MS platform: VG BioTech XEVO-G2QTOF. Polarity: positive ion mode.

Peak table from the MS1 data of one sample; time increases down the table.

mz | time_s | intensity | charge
558.093 | 58 | 5.4e2 | -
438.053 | 58 | 5.2e2 | -
236.151 | 58 | 4.7e2 | -
541.143 | 58 | 4.4e2 | -
172.097 | 58 | 9.1e2 | -
143.035 | 58 | 6.6e2 | -
351.073 | 58 | 5.5e2 | -
326.120 | 58 | 4.7e2 | -
686.249 | 58 | 4.7e2 | -
299.134 | 58 | 4.5e2 | -
182.082 | 58 | 4.4e2 | -
189.040 | 58 | 1.2e3 | -
337.090 | 58 | 1.2e3 | 1
133.142 | 58 | 9.9e2 | -
475.172 | 58 | 7.7e2 | -
738.147 | 58 | 7.7e2 | -
664.114 | 58 | 7.4e2 | -
576.100 | 58 | 7.0e2 | -
117.055 | 58 | 5.5e2 | -
183.069 | 58 | 5.5e2 | -
263.092 | 58 | 4.7e2 | -
241.156 | 58 | 7.4e2 | -
174.113 | 58 | 6.6e2 | -
128.042 | 58 | 8.0e2 | -
256.081 | 58 | 6.3e2 | -
247.058 | 58 | 5.9e2 | 1
495.009 | 58 | 5.1e2 | -
326.114 | 58 | 4.5e2 | -
396.036 | 58 | 1.2e3 | -
130.087 | 58 | 6.6e2 | -
259.085 | 58 | 4.9e2 | -
429.932 | 58 | 4.6e2 | -
148.083 | 58 | 4.5e2 | -
344.138 | 58 | 5.9e2 | -
336.015 | 58 | 5.7e2 | -
365.108 | 58 | 8.5e2 | -
202.145 | 58 | 8.2e2 | -
335.075 | 58 | 8.1e2 | -
591.992 | 58 | 4.7e2 | -
384.087 | 58 | 4.4e2 | -
275.994 | 58 | 9.5e2 | -
426.048 | 58 | 7.9e2 | -
128.072 | 58 | 4.8e2 | -
664.104 | 58 | 4.6e2 | -
306.005 | 58 | 4.6e2 | -
384.078 | 58 | 4.5e2 | -
336.020 | 59 | 5.4e2 | -
307.088 | 59 | 8.7e2 | -
664.127 | 59 | 7.9e2 | -
323.077 | 59 | 6.5e2 | -
133.050 | 59 | 4.6e2 | -
263.086 | 59 | 4.5e2 | -
256.131 | 59 | 5.4e2 | -
289.092 | 59 | 4.3e2 | -
163.062 | 59 | 8.6e2 | -
277.033 | 59 | 7.5e2 | -
286.091 | 59 | 5.1e2 | -
128.032 | 59 | 5.3e2 | -
664.118 | 59 | 8.5e2 | 1
543.141 | 59 | 4.9e2 | -
337.098 | 60 | 5.5e2 | -
441.102 | 60 | 5.5e2 | -
351.064 | 60 | 4.8e2 | -
72.082 | 60 | 1.1e3 | -
344.093 | 60 | 7.9e2 | -
543.131 | 60 | 4.5e2 | -
157.010 | 60 | 4.4e2 | -
365.104 | 60 | 4.5e2 | -
225.020 | 60 | 4.7e2 | -
405.010 | 60 | 6.2e2 | -
460.205 | 61 | 8.7e2 | -
97.027 | 61 | 5.3e2 | -
124.040 | 61 | 6.7e2 | -
365.098 | 61 | 5.3e2 | -
396.040 | 61 | 4.5e2 | -
664.105 | 61 | 5.4e2 | -
337.088 | 61 | 8.0e2 | -
85.030 | 61 | 6.6e2 | -
383.072 | 61 | 6.3e2 | -
206.103 | 62 | 4.5e2 | -
405.010 | 62 | 6.9e2 | -
291.047 | 62 | 5.4e2 | -
172.099 | 62 | 4.7e2 | -
279.051 | 62 | 4.7e2 | -
263.018 | 62 | 1.1e3 | -
246.063 | 62 | 6.2e2 | 1
172.098 | 63 | 4.3e2 | -
133.055 | 63 | 4.3e2 | -
396.035 | 63 | 5.8e2 | -
97.030 | 63 | 5.1e2 | -
263.019 | 65 | 5.7e2 | -
129.018 | 65 | 4.9e2 | -
336.014 | 65 | 4.2e2 | -
285.910 | 65 | 4.6e2 | -
160.100 | 65 | 5.1e2 | -
160.061 | 65 | 6.3e2 | -
405.011 | 65 | 8.5e2 | -
286.921 | 65 | 6.5e2 | -
133.062 | 65 | 5.0e2 | -
193.073 | 66 | 8.0e2 | -
157.013 | 66 | 8.9e2 | -
381.085 | 66 | 5.7e2 | 1
139.042 | 66 | 6.0e2 | -
286.920 | 66 | 5.8e2 | -
322.969 | 66 | 4.4e2 | -
277.935 | 66 | 4.3e2 | -
285.914 | 67 | 6.4e2 | -
321.965 | 67 | 6.1e2 | -
188.094 | 67 | 5.0e2 | -
205.952 | 67 | 9.1e2 | -
143.035 | 67 | 4.6e2 | -
263.016 | 68 | 4.7e2 | -
286.927 | 68 | 4.3e2 | -
381.075 | 68 | 4.3e2 | -
277.971 | 69 | 6.7e2 | -
285.911 | 69 | 5.2e2 | -
188.092 | 69 | 4.9e2 | -
193.075 | 69 | 5.0e2 | -
405.006 | 70 | 4.9e2 | -
115.040 | 70 | 4.8e2 | -
158.962 | 70 | 9.0e2 | -
128.952 | 71 | 5.8e2 | -
139.003 | 71 | 4.4e2 | -
157.018 | 72 | 4.5e2 | -
147.080 | 72 | 4.5e2 | -
139.005 | 72 | 5.4e2 | -
291.954 | 73 | 4.7e2 | -
174.077 | 73 | 5.6e2 | -
256.084 | 73 | 5.2e2 | -
124.040 | 74 | 7.3e2 | -
175.023 | 74 | 4.3e2 | -
189.041 | 75 | 5.9e2 | -
135.947 | 75 | 5.2e2 | -
130.124 | 75 | 1.2e3 | 1
219.098 | 75 | 7.8e2 | -
146.093 | 76 | 4.4e2 | -
201.957 | 76 | 6.2e2 | -
160.060 | 77 | 5.0e2 | -
307.099 | 77 | 1.0e3 | -
127.041 | 77 | 4.7e2 | -
130.086 | 78 | 5.6e2 | -
166.087 | 78 | 4.2e2 | -
160.098 | 78 | 1.2e3 | 1
176.091 | 78 | 5.4e2 | -
307.095 | 78 | 7.3e2 | -
176.094 | 78 | 4.8e2 | -
98.985 | 79 | 4.9e2 | -
150.058 | 80 | 4.3e2 | -
142.125 | 81 | 5.8e2 | -
182.083 | 83 | 5.4e2 | -
291.955 | 83 | 4.7e2 | -
121.062 | 84 | 5.1e2 | -
291.950 | 84 | 6.4e2 | -
437.974 | 84 | 4.9e2 | -
229.152 | 85 | 4.4e2 | -
201.957 | 85 | 7.3e2 | -
393.981 | 85 | 5.8e2 | -
147.076 | 86 | 4.2e2 | -
201.953 | 86 | 8.3e2 | -
393.987 | 86 | 6.1e2 | -
181.053 | 86 | 7.7e2 | -
147.029 | 86 | 5.6e2 | -
229.156 | 87 | 6.5e2 | -
291.952 | 87 | 8.5e2 | -
121.069 | 87 | 5.2e2 | -
162.076 | 87 | 5.3e2 | -
269.152 | 88 | 5.0e2 | -
188.090 | 89 | 4.6e2 | -
172.097 | 89 | 5.3e2 | -
437.980 | 89 | 5.0e2 | -
437.971 | 89 | 6.7e2 | -
144.103 | 89 | 5.2e2 | -
182.082 | 90 | 7.3e2 | -
229.156 | 90 | 4.8e2 | -
393.984 | 91 | 1.3e3 | -
393.989 | 91 | 8.1e2 | -
157.014 | 91 | 1.1e3 | -
437.971 | 91 | 7.7e2 | -
263.956 | 91 | 5.4e2 | -
165.058 | 91 | 4.8e2 | 1
201.956 | 92 | 1.2e3 | -
147.029 | 92 | 5.9e2 | 1
263.960 | 92 | 4.5e2 | -
111.008 | 92 | 7.7e2 | -
130.965 | 92 | 5.7e2 | -
147.033 | 93 | 4.6e2 | -
165.056 | 93 | 7.1e2 | -
437.979 | 93 | 5.0e2 | -
147.029 | 94 | 5.1e2 | -
291.949 | 94 | 6.1e2 | -
393.973 | 94 | 4.7e2 | -
241.153 | 94 | 4.2e2 | -
263.955 | 94 | 4.8e2 | -
393.984 | 94 | 6.7e2 | -
135.946 | 96 | 4.9e2 | -
291.956 | 96 | 6.1e2 | -
188.094 | 96 | 4.7e2 | -
160.108 | 96 | 8.9e2 | -
128.951 | 96 | 6.2e2 | -
201.959 | 98 | 4.3e2 | 1
256.127 | 98 | 4.3e2 | -
229.158 | 99 | 4.5e2 | -
201.956 | 99 | 4.5e2 | -
291.953 | 100 | 4.3e2 | -
201.956 | 101 | 5.5e2 | -
202.183 | 101 | 4.2e2 | -
344.091 | 101 | 9.8e2 | -
229.151 | 101 | 4.6e2 | -
113.964 | 102 | 5.1e2 | -
186.957 | 102 | 5.1e2 | -
135.944 | 102 | 4.2e2 | -
344.092 | 102 | 7.4e2 | -
128.951 | 103 | 7.7e2 | -
229.155 | 105 | 1.0e3 | -
101.022 | 105 | 4.4e2 | -
130.051 | 105 | 1.0e3 | -
202.144 | 105 | 9.0e2 | -
251.642 | 105 | 4.5e2 | -
186.954 | 105 | 4.8e2 | -
101.024 | 107 | 8.3e2 | -
123.045 | 107 | 4.7e2 | -
147.042 | 107 | 5.0e2 | -
202.180 | 107 | 1.0e3 | -
147.045 | 107 | 5.2e2 | -
229.153 | 107 | 7.5e2 | -
230.144 | 107 | 4.2e2 | -
241.155 | 107 | 1.3e3 | -
230.139 | 107 | 4.2e2 | -
139.003 | 108 | 4.8e2 | -
129.019 | 108 | 4.3e2 | -
242.140 | 108 | 5.1e2 | -
142.125 | 109 | 4.8e2 | -
186.958 | 109 | 5.8e2 | -
251.140 | 109 | 6.1e2 | -
143.080 | 109 | 4.4e2 | -
142.050 | 109 | 6.1e2 | -
129.020 | 110 | 4.4e2 | -
176.091 | 110 | 4.7e2 | -
308.196 | 110 | 1.2e3 | -
152.056 | 110 | 4.4e2 | -
163.039 | 111 | 9.8e2 | -
308.201 | 111 | 9.1e2 | 1
186.957 | 111 | 4.2e2 | -
249.126 | 111 | 4.3e2 | -
229.156 | 112 | 9.9e2 | -
160.097 | 112 | 6.0e2 | 1
251.143 | 112 | 4.5e2 | -
268.106 | 112 | 7.8e2 | -
167.072 | 112 | 6.8e2 | -
133.105 | 112 | 1.0e3 | 1
249.125 | 113 | 8.0e2 | -
128.951 | 113 | 6.8e2 | -
308.198 | 113 | 1.1e3 | -
237.090 | 113 | 6.3e2 | -
308.194 | 114 | 9.5e2 | -
186.957 | 114 | 6.8e2 | -
197.085 | 114 | 8.2e2 | -
188.128 | 114 | 7.1e2 | -
186.955 | 114 | 5.6e2 | -
212.092 | 114 | 4.4e2 | -
169.976 | 114 | 4.4e2 | -
269.150 | 114 | 8.0e2 | -
284.097 | 115 | 4.3e2 | -
188.129 | 115 | 5.5e2 | -
145.050 | 115 | 5.9e2 | -
152.057 | 115 | 1.3e3 | -
241.156 | 115 | 9.1e2 | -
203.187 | 115 | 7.3e2 | -
200.165 | 116 | 9.0e2 | -
308.193 | 116 | 6.9e2 | -
186.076 | 116 | 7.4e2 | -
182.986 | 116 | 4.6e2 | -
341.137 | 116 | 6.8e2 | -
158.003 | 116 | 4.3e2 | -
125.065 | 116 | 1.2e3 | -
181.051 | 117 | 4.5e2 | -
130.967 | 117 | 1.2e3 | -
249.125 | 117 | 9.2e2 | -
200.126 | 117 | 7.0e2 | -
308.194 | 117 | 5.7e2 | -
605.238 | 118 | 5.9e2 | -
232.097 | 118 | 8.3e2 | -
130.051 | 118 | 6.1e2 | -
237.087 | 118 | 7.7e2 | -
325.138 | 118 | 5.0e2 | 1
306.038 | 118 | 5.0e2 | -
605.227 | 118 | 6.4e2 | -
182.984 | 119 | 4.4e2 | -
291.086 | 119 | 7.5e2 | -
186.960 | 119 | 5.3e2 | -
165.055 | 119 | 5.3e2 | -
201.126 | 119 | 6.6e2 | -
415.101 | 119 | 5.3e2 | 1
605.237 | 120 | 7.6e2 | -
249.124 | 120 | 6.2e2 | -
198.081 | 120 | 4.4e2 | -
229.153 | 120 | 4.3e2 | -
165.049 | 120 | 4.3e2 | -
146.169 | 120 | 4.2e2 | -
212.092 | 120 | 5.6e2 | -
150.053 | 121 | 5.5e2 | -
259.076 | 121 | 4.8e2 | -
302.087 | 121 | 5.9e2 | -
211.060 | 121 | 4.4e2 | -
158.000 | 121 | 4.9e2 | -
352.142 | 121 | 8.8e2 | 1
249.124 | 121 | 8.2e2 | -
195.066 | 121 | 4.8e2 | -
212.091 | 121 | 7.4e2 | -
175.087 | 122 | 9.3e2 | -
186.957 | 122 | 5.9e2 | -
605.247 | 122 | 5.9e2 | -
352.137 | 122 | 6.5e2 | -
172.062 | 122 | 4.3e2 | -
166.086 | 123 | 5.5e2 | -
306.102 | 123 | 4.2e2 | -
432.226 | 123 | 4.6e2 | -
480.240 | 123 | 5.1e2 | 1
145.050 | 123 | 4.9e2 | -
318.042 | 123 | 6.0e2 | -
186.959 | 124 | 6.1e2 | -
303.087 | 124 | 6.3e2 | -
232.097 | 124 | 4.4e2 | -
146.166 | 124 | 6.9e2 | -
197.062 | 124 | 5.3e2 | -
125.069 | 124 | 4.2e2 | -
303.085 | 125 | 7.0e2 | -
128.951 | 125 | 6.3e2 | -
210.075 | 125 | 4.2e2 | -
249.124 | 125 | 7.0e2 | -
127.040 | 125 | 4.8e2 | -
232.103 | 125 | 4.7e2 | -
197.059 | 125 | 6.5e2 | -
125.066 | 125 | 5.7e2 | -
158.001 | 125 | 4.8e2 | -
281.114 | 127 | 4.5e2 | -
606.240 | 127 | 8.6e2 | -
164.045 | 127 | 7.8e2 | -
182.119 | 127 | 5.3e2 | -
186.959 | 127 | 4.6e2 | -
352.234 | 128 | 4.4e2 | -
341.135 | 128 | 7.6e2 | -
88.113 | 128 | 1.3e3 | -
309.201 | 128 | 8.0e2 | -
460.219 | 128 | 8.9e2 | -
127.071 | 129 | 4.4e2 | -
356.107 | 129 | 7.3e2 | -
458.198 | 129 | 4.5e2 | -
467.055 | 130 | 7.5e2 | -
190.108 | 130 | 4.2e2 | -
164.043 | 130 | 1.2e3 | -
371.098 | 130 | 4.9e2 | 1
426.034 | 130 | 4.5e2 | -
139.039 | 130 | 5.9e2 | -
193.071 | 131 | 1.3e3 | -
467.050 | 131 | 8.3e2 | -
426.023 | 131 | 5.2e2 | -
353.089 | 131 | 6.2e2 | 1
371.103 | 131 | 4.9e2 | -
413.192 | 131 | 6.3e2 | -
250.125 | 131 | 5.9e2 | -
250.135 | 132 | 7.3e2 | -
309.200 | 132 | 8.5e2 | -
306.177 | 132 | 6.3e2 | -
605.224 | 132 | 4.6e2 | -
413.190 | 133 | 6.0e2 | 1
306.182 | 133 | 4.5e2 | -
501.267 | 133 | 7.6e2 | 1
178.050 | 134 | 7.9e2 | -
141.960 | 134 | 5.8e2 | -
115.088 | 134 | 4.2e2 | -
123.044 | 134 | 5.4e2 | -
427.208 | 134 | 5.5e2 | -
178.054 | 135 | 4.6e2 | -
167.071 | 135 | 4.3e2 | -
182.985 | 136 | 4.9e2 | -
454.648 | 136 | 4.4e2 | -
603.220 | 136 | 4.5e2 | -
454.647 | 136 | 4.9e2 | -
131.049 | 137 | 7.7e2 | -
121.065 | 137 | 8.4e2 | -
149.060 | 137 | 7.9e2 | 1
121.085 | 137 | 1.3e3 | -
158.006 | 137 | 5.3e2 | -
542.221 | 137 | 4.2e2 | -
138.092 | 138 | 6.6e2 | -
232.093 | 138 | 5.6e2 | -
361.141 | 138 | 4.9e2 | -
135.068 | 138 | 1.0e3 | -
158.071 | 138 | 7.7e2 | 2
149.060 | 138 | 7.2e2 | -
542.229 | 138 | 4.3e2 | -
361.136 | 138 | 4.3e2 | -
283.165 | 138 | 7.2e2 | -
158.002 | 138 | 6.0e2 | -
289.080 | 138 | 5.5e2 | -
307.094 | 138 | 8.1e2 | -
182.987 | 138 | 5.3e2 | -
137.059 | 138 | 4.6e2 | -
301.607 | 138 | 6.1e2 | -
